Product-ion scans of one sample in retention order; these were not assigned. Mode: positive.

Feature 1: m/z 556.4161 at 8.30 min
{"ions": [[100.951, 848], [105.073, 750], [176.863, 719], [184.886, 492], [205.143, 719], [222.904, 545], [232.996, 689], [233.177, 787], [250.141, 515], [281.172, 500], [308.854, 697], [331.224, 469], [334.268, 348], [420.306, 515], [450.917, 265], [463.393, 363], [472.752, 636], [497.899, 189], [511.810, 341], [514.258, 485], [516.237, 560], [520.375, 537], [537.669, 303], [553.361, 750], [553.403, 371], [553.429, 462], [554.364, 999], [554.432, 712], [554.495, 613]]}

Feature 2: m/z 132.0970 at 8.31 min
{"ions": [[86.098, 161], [100.004, 275], [115.965, 195], [132.100, 999]]}

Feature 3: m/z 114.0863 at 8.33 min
{"ions": [[92.498, 340], [114.089, 999]]}

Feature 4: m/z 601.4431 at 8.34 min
{"ions": [[143.111, 738], [155.031, 711], [162.048, 746], [171.990, 288], [215.124, 366], [233.099, 366], [238.048, 260], [252.879, 478], [255.230, 478], [261.048, 506], [263.828, 506], [301.132, 478], [311.248, 570], [337.352, 464], [339.025, 457], [349.192, 387], [378.860, 520], [408.352, 232], [413.275, 992], [413.367, 331], [433.277, 577], [436.804, 345], [473.203, 295], [521.346, 661], [522.304, 612], [536.628, 338], [538.738, 331], [543.421, 345], [546.646, 598], [560.037, 345], [599.426, 999], [599.606, 253], [599.759, 795]]}

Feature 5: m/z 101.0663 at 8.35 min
{"ions": [[101.070, 999], [101.093, 146]]}

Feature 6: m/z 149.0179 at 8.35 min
{"ions": [[80.952, 128], [116.974, 78], [121.027, 104], [149.022, 999]]}

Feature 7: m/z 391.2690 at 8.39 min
{"ions": [[86.994, 30], [115.963, 138], [149.023, 999], [151.935, 109], [162.908, 148], [162.988, 114], [167.031, 108], [203.897, 30], [261.147, 92], [284.815, 72], [364.076, 89], [389.243, 225]]}

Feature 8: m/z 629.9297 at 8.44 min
{"ions": [[99.078, 999], [157.126, 563], [175.150, 153], [190.904, 157], [198.110, 231], [204.146, 150], [233.174, 729], [255.169, 227], [271.146, 166], [311.297, 166], [322.977, 150], [326.272, 220], [351.745, 185], [367.231, 150], [380.262, 251], [482.708, 192], [540.407, 231], [565.325, 196], [565.403, 155], [600.926, 301], [601.479, 172], [627.412, 264]]}

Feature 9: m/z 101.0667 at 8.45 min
{"ions": [[101.071, 999]]}

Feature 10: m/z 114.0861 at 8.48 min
{"ions": [[86.059, 131], [99.007, 215], [114.089, 999]]}

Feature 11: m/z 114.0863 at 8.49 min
{"ions": [[96.089, 999]]}

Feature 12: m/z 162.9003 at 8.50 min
{"ions": [[162.058, 166], [162.099, 306], [162.907, 152], [163.100, 999], [163.126, 209]]}

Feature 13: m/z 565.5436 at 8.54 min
{"ions": [[87.042, 91], [90.977, 65], [163.098, 126], [164.921, 37], [185.885, 87], [190.895, 113], [201.117, 97], [232.065, 112], [265.167, 110], [281.298, 102], [282.279, 556], [283.280, 105], [291.220, 102], [294.856, 45], [299.311, 255], [309.283, 29], [309.323, 97], [309.346, 110], [310.310, 999], [311.314, 121], [328.339, 143], [329.336, 120], [365.187, 70], [371.180, 67], [414.236, 61], [463.252, 67], [471.383, 77], [497.007, 75], [518.338, 75], [523.302, 101], [545.754, 66], [555.948, 20], [563.382, 52]]}

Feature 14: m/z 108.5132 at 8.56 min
{"ions": [[99.508, 999]]}

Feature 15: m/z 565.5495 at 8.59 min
{"ions": [[96.007, 22], [99.113, 84], [221.139, 130], [233.085, 58], [281.302, 94], [282.281, 723], [283.290, 90], [285.811, 66], [299.304, 419], [300.313, 120], [309.324, 136], [310.307, 999], [311.312, 120], [314.263, 30], [327.342, 91], [328.305, 99], [361.259, 22], [470.333, 90], [479.767, 66], [545.353, 61], [549.401, 51], [557.364, 51], [562.468, 64]]}

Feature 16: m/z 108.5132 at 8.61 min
{"ions": [[98.015, 847], [108.516, 999]]}

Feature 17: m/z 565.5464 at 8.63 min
{"ions": [[107.966, 46], [117.095, 94], [123.115, 83], [229.032, 76], [239.237, 67], [255.160, 60], [268.262, 48], [281.297, 207], [282.279, 999], [283.284, 183], [284.286, 39], [299.307, 413], [300.311, 130], [309.264, 56], [309.321, 111], [310.183, 42], [310.309, 980], [311.319, 152], [322.889, 42], [327.339, 216], [328.329, 70], [398.753, 72], [401.755, 43], [405.244, 50], [423.340, 43], [432.388, 64], [437.250, 53], [494.291, 55], [519.630, 56], [520.717, 59], [560.883, 44], [562.478, 56], [563.377, 41], [563.429, 63]]}

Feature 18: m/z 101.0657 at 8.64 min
{"ions": [[100.507, 166], [101.070, 999]]}

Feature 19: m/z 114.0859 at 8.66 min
{"ions": [[113.095, 173], [114.027, 171], [114.091, 999], [114.355, 49]]}

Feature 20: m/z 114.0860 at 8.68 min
{"ions": [[113.071, 234], [114.055, 105], [114.091, 999]]}

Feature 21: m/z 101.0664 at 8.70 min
{"ions": [[100.111, 157], [101.070, 999]]}

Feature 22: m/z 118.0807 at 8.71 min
{"ions": [[100.511, 999]]}

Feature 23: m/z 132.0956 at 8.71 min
{"ions": [[86.096, 994], [111.024, 408], [115.963, 999], [120.023, 449]]}

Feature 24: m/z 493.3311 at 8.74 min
{"ions": [[99.115, 165], [158.986, 146], [160.983, 194], [162.910, 120], [278.235, 116], [327.251, 999], [328.257, 368], [329.257, 144], [349.242, 249], [351.250, 123], [354.989, 82], [388.969, 110], [394.813, 108], [411.669, 34], [491.303, 160], [491.806, 46]]}

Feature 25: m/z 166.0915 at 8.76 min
{"ions": [[83.060, 177], [124.086, 193], [125.077, 50], [148.084, 196], [166.095, 999]]}

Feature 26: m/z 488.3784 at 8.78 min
{"ions": [[136.112, 124], [166.833, 110], [208.909, 100], [216.800, 177], [233.804, 122], [255.231, 151], [316.118, 102], [327.254, 999], [328.259, 212], [328.813, 140], [336.799, 183], [363.783, 29], [426.805, 112], [438.836, 145], [444.826, 136], [475.669, 35], [486.154, 69], [488.383, 157]]}

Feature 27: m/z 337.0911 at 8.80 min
{"ions": [[248.238, 578], [268.806, 217], [281.114, 999], [289.209, 999]]}

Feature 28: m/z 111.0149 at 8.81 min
{"ions": [[94.061, 758], [101.922, 999], [108.866, 896]]}

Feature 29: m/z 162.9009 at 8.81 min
{"ions": [[147.088, 999]]}

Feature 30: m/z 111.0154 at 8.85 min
{"ions": [[98.961, 261], [100.012, 999]]}

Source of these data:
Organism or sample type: Homo sapiens
Instrument: maXis
Sample: extract: ethanol-water 1:1; clinical group: healthy; material: facial skin swab; method: C18 reverse phase, ESI positive, maXis
Project: Shiseido skin samples
Accession: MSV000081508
